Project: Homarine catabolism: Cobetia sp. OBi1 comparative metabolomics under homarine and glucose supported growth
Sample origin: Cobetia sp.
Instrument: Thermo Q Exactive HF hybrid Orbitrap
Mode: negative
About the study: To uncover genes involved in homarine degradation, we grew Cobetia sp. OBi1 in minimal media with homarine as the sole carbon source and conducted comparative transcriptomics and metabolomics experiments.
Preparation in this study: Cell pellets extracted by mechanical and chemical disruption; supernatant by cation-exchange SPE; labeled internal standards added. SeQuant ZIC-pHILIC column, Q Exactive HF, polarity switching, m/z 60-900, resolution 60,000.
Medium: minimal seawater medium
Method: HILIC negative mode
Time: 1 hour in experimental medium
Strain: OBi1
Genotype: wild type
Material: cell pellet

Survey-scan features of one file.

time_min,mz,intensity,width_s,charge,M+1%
18.18,158.934,8.0e4,8,-,-
18.18,132.867,7.8e4,5,-,-
18.18,156.996,4.8e4,4,-,-
18.18,97.958,4.3e4,9,-,-
18.18,195.051,4.1e4,7,-,-
18.18,136.939,3.8e4,8,-,-
18.18,143.915,3.6e4,14,-,-
18.18,348.870,3.2e4,8,-,-
18.23,96.976,2.7e5,13,-,-
18.25,105.045,3.0e5,15,-,-
18.25,191.019,3.3e4,33,-,-
18.26,211.073,3.7e4,62,-,-
18.26,137.071,3.0e4,28,-,-
18.32,115.029,5.2e4,19,-,-
18.32,143.070,3.9e4,24,-,-
18.33,68.024,6.8e4,19,-,-
18.33,227.057,6.2e4,16,-,-
18.33,146.097,3.7e4,23,-,-
18.33,91.002,3.5e4,11,-,-
18.33,120.031,3.3e4,23,-,-
18.35,210.059,2.6e5,31,-,-
18.35,93.019,1.1e5,6,-,-
18.35,212.017,6.3e4,29,-,-
18.35,118.008,3.6e4,15,-,-
18.37,214.080,2.0e5,52,1,11
18.37,212.130,6.3e4,14,-,-
18.37,139.014,3.1e4,19,-,-
18.39,96.976,2.8e5,6,-,-
18.39,214.080,2.2e5,40,1,10
18.39,232.084,5.4e4,24,-,-
18.39,230.105,5.0e4,19,-,-
18.39,190.062,3.3e4,56,-,-
18.39,171.019,3.2e4,41,-,-
18.40,211.277,5.5e4,41,-,-
18.40,237.089,3.5e4,34,-,-
18.42,121.028,1.5e5,17,-,-
18.42,98.966,1.2e5,16,-,-
18.42,120.019,7.0e4,17,-,-
18.42,123.030,4.2e4,28,-,-
18.42,99.044,3.2e4,44,-,-
